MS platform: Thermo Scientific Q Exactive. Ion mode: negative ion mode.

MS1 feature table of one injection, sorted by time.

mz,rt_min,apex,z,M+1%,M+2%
158.124,5.00,7.7e4,-,-,-
205.062,5.03,1.1e5,-,-,-
134.973,5.05,5.7e4,-,-,-
220.179,5.05,4.5e4,-,-,-
193.071,5.08,4.4e4,-,-,-
136.040,5.10,1.8e5,-,-,-
146.966,5.10,8.9e4,-,-,-
94.951,5.10,8.4e4,-,-,-
157.998,5.10,7.8e4,-,-,-
95.010,5.10,6.8e4,-,-,-
158.126,5.10,6.7e4,-,-,-
149.043,5.10,6.5e4,-,-,-
224.803,5.10,6.3e4,-,-,-
147.066,5.13,1.0e5,-,-,-
166.051,5.13,8.9e4,-,-,-
74.962,5.13,4.7e4,-,-,-
119.947,5.15,1.2e5,-,-,-
247.120,5.15,9.8e4,-,-,-
121.944,5.15,4.1e4,-,-,-
286.912,5.18,6.7e4,-,-,-
105.989,5.20,4.4e4,-,-,-
210.931,5.23,3.2e5,-,-,-
250.981,5.23,2.2e5,-,-,-
209.934,5.23,8.3e4,-,-,-
206.082,5.23,7.8e4,-,-,-
158.126,5.23,5.9e4,-,-,-
219.175,5.25,2.8e5,-,-,-
335.125,5.25,2.3e5,1,15,-
170.997,5.25,1.6e5,-,-,-
312.908,5.25,1.5e5,1,21,40
327.077,5.25,9.4e4,-,-,-
110.025,5.25,8.8e4,-,-,-
252.978,5.25,7.8e4,-,-,-
305.114,5.25,6.2e4,-,-,-
234.048,5.25,5.5e4,-,-,-
330.156,5.25,5.3e4,-,-,-
242.176,5.25,5.3e4,-,-,-
293.028,5.25,4.8e4,-,-,-
136.863,5.25,4.6e4,-,-,-
225.026,5.28,1.6e5,-,-,-
331.149,5.30,9.3e4,-,-,-
152.884,5.30,4.7e4,-,-,-
329.152,5.32,3.1e5,-,-,-
371.101,5.32,1.7e5,1,16,35
223.029,5.32,1.7e5,-,-,-
184.061,5.32,9.2e4,-,-,-
150.886,5.32,4.9e4,-,-,-
80.965,5.32,4.2e4,-,-,-
227.023,5.35,4.8e4,-,-,-
128.999,5.37,3.2e5,-,-,-
276.978,5.37,3.0e5,-,-,-
130.996,5.37,2.2e5,-,-,-
98.967,5.37,1.1e5,-,-,-
169.833,5.37,1.0e5,-,-,-
108.902,5.37,7.3e4,-,-,-
275.981,5.37,6.5e4,-,-,-
173.004,5.40,3.4e5,-,-,-
96.970,5.40,2.5e5,-,-,-
136.891,5.40,2.0e5,-,-,-
167.836,5.40,1.3e5,-,-,-
337.071,5.40,7.1e4,-,-,-
97.965,5.40,5.2e4,-,-,-
210.033,5.40,5.0e4,-,-,-
212.031,5.40,4.6e4,-,-,-
240.054,5.40,4.2e4,-,-,-
330.919,5.42,4.4e5,1,22,39
144.035,5.42,1.4e5,-,-,-
329.922,5.42,1.1e5,-,-,-
278.975,5.42,1.0e5,-,-,-
283.084,5.42,8.7e4,-,-,-
135.895,5.42,7.3e4,-,-,-
111.020,5.42,6.2e4,-,-,-
110.899,5.42,4.5e4,-,-,-
146.032,5.45,8.7e4,-,-,-
158.126,5.45,4.4e4,-,-,-
171.056,5.50,2.4e5,-,-,-
116.004,5.50,1.8e5,-,-,-
174.964,5.50,4.8e4,-,-,-
118.001,5.52,1.3e5,-,-,-
203.034,5.55,1.0e5,-,-,-
169.007,5.57,8.4e4,-,-,-
224.007,5.73,1.2e5,-,-,-
222.010,5.73,9.0e4,-,-,-
171.004,5.73,8.6e4,-,-,-
226.004,5.73,6.0e4,-,-,-
172.048,5.73,4.9e4,-,-,-
223.054,5.73,4.5e4,-,-,-
170.051,5.75,8.3e4,-,-,-
158.871,5.75,6.5e4,-,-,-
333.109,6.00,5.4e4,-,-,-
301.107,6.08,1.2e5,-,-,-
278.054,6.08,4.5e4,-,-,-
335.125,6.20,1.3e5,1,17,-
371.101,6.22,8.3e4,1,25,35
236.033,6.25,5.3e4,-,-,-
553.990,6.49,4.2e4,-,-,-
242.078,6.54,4.4e4,-,-,-
150.114,6.61,8.8e4,-,-,-
151.062,6.61,6.7e4,-,-,-
167.998,6.64,1.9e5,-,-,-
345.126,6.64,4.5e4,-,-,-
173.072,6.66,7.6e4,-,-,-
108.045,6.71,2.2e5,-,-,-
221.154,6.71,1.7e5,-,-,-
121.053,6.71,7.7e4,-,-,-
220.147,6.71,5.6e4,-,-,-
236.105,6.73,2.4e5,1,12,-
203.042,6.73,1.2e5,-,-,-
169.064,6.73,8.2e4,-,-,-
136.040,6.73,7.2e4,-,-,-
227.087,6.76,1.1e5,-,-,-
149.997,6.76,8.5e4,-,-,-
120.045,6.76,6.7e4,-,-,-
203.950,6.76,5.6e4,-,-,-
167.997,6.78,2.6e5,1,9,-
170.073,6.78,6.8e4,-,-,-
360.120,6.78,6.7e4,-,-,-
135.048,6.78,5.9e4,-,-,-
147.012,6.80,4.2e4,-,-,-
168.135,6.83,2.6e5,-,-,-
553.990,6.85,5.5e4,-,-,-
349.996,6.87,4.7e4,-,-,-
802.669,6.87,4.3e4,-,-,-
89.035,6.87,4.1e4,-,-,-
115.040,6.90,3.5e5,-,-,-
189.036,6.90,7.5e4,-,-,-
117.038,6.90,5.9e4,-,-,-
121.032,6.92,2.2e5,-,-,-
168.137,6.95,2.3e5,-,-,-
182.057,6.95,9.6e4,-,-,-
220.031,6.97,3.3e5,-,-,-
219.141,6.97,1.3e5,-,-,-
211.036,6.97,1.2e5,-,-,-
218.935,6.97,1.1e5,-,-,-
328.168,6.97,7.1e4,-,-,-
223.038,6.97,5.2e4,-,-,-
217.030,6.97,4.5e4,-,-,-
213.052,6.99,1.4e5,-,-,-
375.114,6.99,4.3e4,-,-,-
767.335,6.99,4.2e4,-,-,-
74.024,7.02,2.9e5,-,-,-
89.043,7.02,1.5e5,-,-,-
213.017,7.02,6.6e4,-,-,-
149.998,7.02,4.3e4,-,-,-
220.929,7.02,4.1e4,-,-,-
92.034,7.04,3.8e5,-,-,-
219.140,7.06,1.2e5,-,-,-
179.035,7.06,1.1e5,-,-,-
165.056,7.06,8.8e4,-,-,-
309.088,7.06,4.8e4,-,-,-
325.008,7.06,4.4e4,-,-,-
295.609,7.09,1.8e5,-,-,-
296.617,7.11,2.3e5,2,21,-
221.041,7.11,1.5e5,-,-,-
135.020,7.11,1.2e5,-,-,-
91.030,7.11,1.1e5,-,-,-
393.067,7.11,5.7e4,-,-,-
242.042,7.11,4.9e4,-,-,-
149.024,7.14,2.4e5,-,-,-
391.070,7.14,1.6e5,-,-,-
265.075,7.14,1.5e5,-,-,-
241.030,7.14,1.3e5,-,-,-
218.933,7.14,1.3e5,-,-,-
327.181,7.14,1.1e5,-,-,-
167.035,7.14,9.4e4,-,-,-
164.035,7.14,4.2e4,-,-,-
165.078,7.16,3.8e5,-,-,-
127.897,7.16,3.8e5,-,-,-
172.088,7.16,1.4e5,-,-,-
137.083,7.16,1.2e5,-,-,-
171.102,7.16,9.0e4,-,-,-
311.104,7.16,8.8e4,-,-,-
243.046,7.16,8.5e4,-,-,-
197.072,7.16,7.7e4,-,-,-
215.070,7.16,5.3e4,-,-,-
243.027,7.16,4.2e4,-,-,-
206.082,7.18,4.4e5,-,-,-
192.067,7.18,3.5e5,-,-,-
252.054,7.18,3.2e5,-,-,-
514.284,7.18,2.2e5,-,-,-
578.302,7.18,1.5e5,-,-,-
216.078,7.18,1.1e5,-,-,-
480.310,7.18,1.1e5,-,-,-
254.052,7.18,1.0e5,-,-,-
219.077,7.18,4.1e4,-,-,-
134.866,7.21,3.5e5,-,-,-
136.863,7.21,2.4e5,-,-,-
188.035,7.21,1.9e5,-,-,-
224.165,7.21,1.6e5,-,-,-
147.066,7.21,1.4e5,-,-,-
136.862,7.21,1.0e5,-,-,-
271.041,7.21,6.3e4,-,-,-
251.115,7.21,4.7e4,-,-,-
929.005,7.21,4.4e4,-,-,-
596.496,7.23,2.2e5,-,-,-
178.051,7.23,1.7e5,-,-,-
621.999,7.23,1.7e5,-,-,-
642.329,7.23,1.6e5,-,-,-
598.493,7.23,1.4e5,-,-,-
544.491,7.23,1.4e5,-,-,-
412.982,7.23,1.3e5,-,-,-
176.952,7.23,1.1e5,-,-,-
599.491,7.23,9.9e4,-,-,-
657.334,7.23,9.8e4,-,-,-
698.661,7.23,9.6e4,-,-,-
841.001,7.23,9.4e4,3,80,-
675.002,7.23,8.8e4,-,-,-
945.509,7.23,5.9e4,-,-,-
917.510,7.23,4.9e4,-,-,-
838.006,7.26,3.9e5,1,50,-
623.996,7.26,2.7e5,1,57,43
500.987,7.26,2.6e5,-,-,-
434.491,7.26,2.5e5,-,-,-
837.007,7.26,2.1e5,-,-,-
622.998,7.26,1.9e5,-,-,-
513.995,7.26,1.9e5,-,-,-
519.986,7.26,1.5e5,-,-,-
595.497,7.26,1.5e5,-,-,-
458.995,7.26,1.5e5,-,-,-
835.342,7.26,1.5e5,1,45,-
543.492,7.26,1.5e5,-,-,-
568.996,7.26,1.4e5,-,-,-
731.999,7.26,1.3e5,-,-,-
410.652,7.26,1.3e5,-,-,-
659.997,7.26,1.2e5,-,-,-
143.028,7.26,1.0e5,-,-,-
433.492,7.26,9.9e4,-,-,-
927.009,7.26,8.8e4,-,-,-
787.000,7.26,8.4e4,-,-,-
621.000,7.26,8.1e4,-,-,-
943.345,7.26,7.6e4,-,-,-
693.669,7.26,6.3e4,-,-,-
643.661,7.26,6.2e4,-,-,-
978.680,7.26,6.1e4,-,-,-
424.991,7.26,5.5e4,-,-,-
696.997,7.26,5.4e4,-,-,-
942.681,7.26,5.0e4,-,-,-
382.984,7.26,4.2e4,-,-,-
130.087,7.28,1.4e5,-,-,-
677.000,7.28,1.3e5,-,-,-
873.341,7.28,1.2e5,-,-,-
944.011,7.28,1.2e5,-,-,-
834.011,7.28,1.1e5,-,-,-
872.675,7.28,1.0e5,-,-,-
143.970,7.28,9.0e4,-,-,-
764.008,7.28,8.5e4,-,-,-
871.342,7.28,7.8e4,-,-,-
194.065,7.28,7.1e4,-,-,-
409.092,7.28,6.7e4,-,-,-
497.991,7.28,6.5e4,-,-,-
478.660,7.28,6.1e4,-,-,-
593.500,7.28,4.6e4,-,-,-
589.991,7.30,4.7e4,-,-,-
348.998,7.30,4.3e4,-,-,-
427.654,7.33,3.4e5,-,-,-
606.328,7.33,8.1e4,-,-,-
519.321,7.33,8.1e4,-,-,-
193.893,7.33,6.5e4,-,-,-
326.487,7.35,2.1e5,-,-,-
640.998,7.35,1.6e5,-,-,-
658.665,7.35,1.4e5,-,-,-
835.010,7.35,1.2e5,-,-,-
278.477,7.35,1.2e5,-,-,-
946.008,7.35,1.1e5,-,-,-
594.498,7.35,1.0e5,-,-,-
464.320,7.35,1.0e5,-,-,-
678.997,7.35,9.7e4,-,-,-
838.505,7.35,9.3e4,1,84,-
606.994,7.35,9.2e4,-,-,-
605.662,7.35,7.9e4,-,-,-
567.997,7.35,7.8e4,-,-,-
944.677,7.35,6.4e4,-,-,-
891.008,7.35,6.1e4,2,91,-
600.489,7.35,5.7e4,-,-,-
254.970,7.35,5.7e4,-,-,-
769.332,7.35,4.5e4,-,-,-
677.997,7.35,4.2e4,-,-,-
517.989,7.38,4.2e5,1,31,-
696.664,7.38,3.5e5,1,15,-
276.479,7.38,2.8e5,-,-,-
445.987,7.38,2.7e5,-,-,-
492.486,7.38,2.2e5,-,-,-
597.494,7.38,2.0e5,-,-,-
570.992,7.38,1.3e5,-,-,-
493.485,7.38,1.2e5,-,-,-
479.326,7.38,1.2e5,-,-,-
730.667,7.38,9.0e4,3,83,-
768.000,7.38,8.4e4,-,-,-
942.014,7.38,7.7e4,-,-,-
357.481,7.38,7.6e4,-,-,-
782.007,7.38,7.6e4,3,136,-
944.510,7.38,6.2e4,-,-,-
232.924,7.38,6.0e4,-,-,-
586.663,7.38,5.7e4,-,-,-
534.990,7.38,5.6e4,-,-,-
981.342,7.38,5.4e4,-,-,-
197.884,7.38,4.2e4,-,-,-
497.659,7.40,4.7e5,1,14,-
695.333,7.40,4.5e5,-,-,-
384.483,7.40,4.5e5,-,-,-
694.001,7.40,4.2e5,1,18,-
488.492,7.40,3.8e5,-,-,-
491.488,7.40,3.4e5,-,-,-
352.989,7.40,3.1e5,-,-,-
837.339,7.40,2.7e5,-,-,-
385.482,7.40,2.6e5,-,-,-
692.670,7.40,2.4e5,-,-,-
785.003,7.40,2.3e5,1,41,-
840.003,7.40,2.3e5,-,-,-
426.323,7.40,2.3e5,-,-,-
552.659,7.40,2.3e5,-,-,-
551.993,7.40,2.3e5,-,-,-
438.485,7.40,2.3e5,-,-,-
697.330,7.40,2.2e5,-,-,-
836.674,7.40,2.2e5,-,-,-
487.494,7.40,2.2e5,-,-,-
551.328,7.40,2.1e5,-,-,-
838.671,7.40,1.8e5,-,-,-
439.483,7.40,1.7e5,-,-,-
784.336,7.40,1.6e5,-,-,-
697.996,7.40,1.6e5,-,-,-
542.494,7.40,1.6e5,-,-,-
459.994,7.40,1.3e5,-,-,-
658.000,7.40,1.2e5,-,-,-
462.323,7.40,1.2e5,-,-,-
802.670,7.40,1.1e5,-,-,-
837.506,7.40,1.1e5,-,-,-
874.671,7.40,9.6e4,-,-,-
781.008,7.40,9.1e4,-,-,-
842.001,7.40,8.8e4,-,-,-
875.337,7.40,8.2e4,-,-,-
943.012,7.40,7.8e4,-,-,-
695.665,7.40,7.4e4,-,-,-
870.677,7.40,7.2e4,-,-,-
540.497,7.40,7.1e4,-,-,-
391.653,7.40,7.0e4,-,-,-
732.664,7.40,6.9e4,-,-,-
249.978,7.40,6.4e4,-,-,-
355.484,7.40,6.3e4,-,-,-
273.484,7.40,6.2e4,-,-,-
979.346,7.40,5.9e4,-,-,-
229.956,7.40,5.0e4,-,-,-
169.007,7.40,4.7e4,-,-,-
836.009,7.42,3.3e5,-,-,-
146.967,7.42,3.3e5,-,-,-
516.658,7.42,2.4e5,-,-,-
517.324,7.42,2.2e5,-,-,-
550.662,7.42,1.7e5,-,-,-
406.991,7.42,1.5e5,-,-,-
518.655,7.42,1.3e5,-,-,-
386.480,7.42,1.3e5,-,-,-
190.054,7.42,1.1e5,-,-,-
541.495,7.42,1.1e5,-,-,-
801.338,7.42,1.1e5,-,-,-
872.010,7.42,1.1e5,-,-,-
677.665,7.42,1.1e5,-,-,-
786.333,7.42,9.2e4,-,-,-
639.666,7.42,7.4e4,-,-,-
604.331,7.42,7.4e4,-,-,-
604.997,7.42,7.0e4,-,-,-
675.668,7.42,6.5e4,-,-,-
624.660,7.42,5.8e4,-,-,-
607.659,7.42,5.5e4,-,-,-
521.983,7.42,4.5e4,-,-,-
307.974,7.45,1.4e5,-,-,-
196.063,7.45,9.0e4,-,-,-
201.967,7.45,6.8e4,-,-,-
546.488,7.45,6.1e4,-,-,-
331.978,7.45,4.4e4,-,-,-
332.478,7.47,4.3e5,-,-,-
500.322,7.47,4.1e5,1,10,-
426.988,7.47,3.0e5,-,-,-
569.994,7.47,1.5e5,-,-,-
408.655,7.47,1.4e5,-,-,-
178.949,7.47,1.3e5,-,-,-
802.004,7.47,1.2e5,-,-,-
429.651,7.47,1.1e5,-,-,-
785.668,7.47,1.1e5,-,-,-
482.654,7.47,1.1e5,-,-,-
164.035,7.47,1.1e5,-,-,-
767.335,7.47,1.0e5,-,-,-
803.335,7.47,1.0e5,-,-,-
925.677,7.47,9.3e4,-,-,-
800.673,7.47,9.0e4,-,-,-
729.336,7.47,8.3e4,-,-,-
231.953,7.47,7.5e4,-,-,-
838.338,7.47,7.0e4,-,-,-
468.980,7.47,6.7e4,-,-,-
180.946,7.47,6.7e4,-,-,-
566.999,7.47,6.6e4,-,-,-
198.970,7.47,6.4e4,-,-,-
871.344,7.47,5.6e4,-,-,-
916.509,7.47,5.4e4,-,-,-
233.950,7.47,5.0e4,-,-,-
890.509,7.47,4.6e4,-,-,-
490.489,7.49,4.6e5,-,-,-
252.973,7.49,3.9e5,-,-,-
437.486,7.49,3.8e5,-,-,-
496.993,7.49,2.7e5,-,-,-
516.990,7.49,2.3e5,-,-,-
